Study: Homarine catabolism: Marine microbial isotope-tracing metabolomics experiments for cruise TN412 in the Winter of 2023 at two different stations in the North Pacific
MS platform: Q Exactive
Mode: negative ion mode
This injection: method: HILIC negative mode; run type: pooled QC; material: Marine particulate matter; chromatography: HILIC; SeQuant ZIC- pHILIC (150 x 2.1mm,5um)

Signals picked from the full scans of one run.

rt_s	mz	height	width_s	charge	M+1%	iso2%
1468	283.906	4.3e5	26	-	-	-
1468	61.017	4.1e5	7	-	-	-
1468	101.034	3.0e5	38	-	-	-
1468	191.057	2.8e5	17	-	-	-
1468	112.039	2.6e5	27	-	-	-
1468	102.019	2.1e5	9	-	-	-
1468	126.019	1.9e5	12	-	-	-
1468	137.046	1.7e5	53	-	-	-
1468	304.902	1.6e5	11	-	-	-
1468	167.057	1.5e5	16	-	-	-
1468	124.059	1.5e5	18	-	-	-
1468	124.039	1.4e5	6	-	-	-
1469	179.057	2.9e5	36	-	-	-
1469	463.849	2.4e5	6	-	-	-
1469	524.831	2.4e5	13	-	-	-
1469	157.123	2.0e5	31	-	-	-
1469	780.747	1.9e5	11	-	-	-
1469	92.049	1.5e5	18	-	-	-
1470	410.867	2.7e5	14	-	-	-
1470	155.045	2.5e5	17	-	-	-
1470	162.030	2.0e5	11	-	-	-
1470	156.041	1.8e5	12	-	-	-
1470	230.947	1.7e5	10	-	-	-
1470	515.851	1.7e5	5	-	-	-
1470	443.354	1.7e5	10	-	-	-
1470	177.041	1.2e5	31	-	-	-
1471	496.337	2.0e5	13	-	-	-
1471	390.371	2.0e5	16	-	-	-
1471	344.877	1.6e5	12	-	-	-
1472	61.001	4.1e5	5	-	-	-
1472	168.972	2.5e5	12	-	-	-
1472	69.016	2.4e5	16	-	-	-
1472	92.032	1.9e5	12	-	-	-
1473	463.350	2.5e5	13	-	-	-
1473	226.920	1.7e5	12	-	-	-
1475	178.062	3.0e5	55	-	-	-
1475	61.017	2.4e5	15	-	-	-
1475	185.971	2.2e5	12	-	-	-
1475	124.971	1.9e5	23	-	-	-
1475	124.014	1.8e5	10	-	-	-
1475	135.055	1.8e5	5	-	-	-
1476	147.067	2.6e5	6	-	-	-
1477	402.372	2.5e5	23	-	-	-
1477	516.332	2.3e5	9	2	95	-
1477	176.046	2.0e5	41	-	-	-
1477	569.315	1.9e5	9	-	-	-
1478	61.115	2.3e5	26	-	-	-
1478	214.080	1.4e5	17	-	-	-
1479	410.368	2.6e5	15	-	-	-
1480	128.979	3.8e5	21	-	-	-
1480	739.428	3.7e5	19	-	-	-
1480	644.298	2.4e5	11	-	-	-
1480	337.390	2.2e5	18	-	-	-
1480	599.833	1.6e5	7	-	-	-
1481	676.111	3.1e5	25	-	-	-
1481	549.318	2.6e5	20	-	-	-
1481	357.386	2.5e5	20	-	-	-
1482	646.791	3.0e5	11	-	-	-
1483	213.073	2.7e5	20	-	-	-
1484	825.059	3.7e5	8	3	82	-
1484	91.021	2.7e5	95	-	-	-
1484	782.075	2.5e5	11	-	-	-
1484	293.920	2.1e5	5	-	-	-
1485	682.124	4.1e5	15	-	-	-
1485	789.779	3.4e5	8	-	-	-
1485	180.041	2.9e5	14	-	-	-
1485	602.805	2.5e5	6	-	-	-
1485	79.029	2.0e5	12	-	-	-
1485	145.978	3.4e5	28	-	-	-
1485	141.030	3.3e5	17	-	-	-
1485	790.073	2.7e5	5	-	-	-
1485	112.039	2.5e5	15	-	-	-
1485	641.824	2.3e5	8	-	-	-
1485	143.045	2.1e5	6	-	-	-
1485	349.389	2.1e5	5	-	-	-
1485	136.014	2.0e5	9	-	-	-
1486	789.738	4.4e5	18	-	-	-
1486	811.762	3.6e5	6	-	-	-
1486	104.024	2.6e5	11	-	-	-
1486	87.019	2.4e5	11	-	-	-
1486	89.013	2.3e5	16	-	-	-
1486	108.056	1.5e5	14	-	-	-
1488	710.117	4.3e5	14	-	-	-
1488	417.895	3.8e5	14	-	-	-
1488	803.070	3.6e5	9	-	-	-
1488	226.919	1.7e5	6	-	-	-
1489	788.088	3.8e5	13	-	-	-
1489	736.798	3.7e5	9	-	-	-
1489	574.820	3.5e5	16	-	-	-
1489	245.958	2.8e5	13	-	-	-
1489	81.990	2.4e5	15	-	-	-
1489	124.061	1.9e5	11	-	-	-
1490	84.008	4.6e5	27	-	-	-
1490	129.030	2.9e5	38	-	-	-
1490	760.091	2.6e5	16	-	-	-
1490	261.918	2.5e5	10	-	-	-
1490	128.034	1.9e5	13	-	-	-
1491	67.029	4.3e5	19	-	-	-
1491	817.398	3.7e5	9	-	-	-
1491	176.046	2.4e5	13	-	-	-
1492	110.024	4.2e5	17	-	-	-
1492	312.903	2.9e5	7	-	-	-
1492	774.749	2.5e5	4	-	-	-
1493	758.782	4.5e5	19	-	-	-
1493	864.717	4.3e5	21	-	-	-
1493	825.060	3.9e5	5	-	-	-
1493	708.271	3.4e5	23	2	50	-
1494	845.725	3.8e5	20	-	-	-
1494	473.860	3.5e5	17	-	-	-
1494	697.441	3.1e5	17	-	-	-
1494	61.115	1.9e5	5	-	-	-
1494	102.019	2.3e5	15	-	-	-
1495	117.020	1.9e5	11	-	-	-
1497	85.040	2.6e5	20	-	-	-
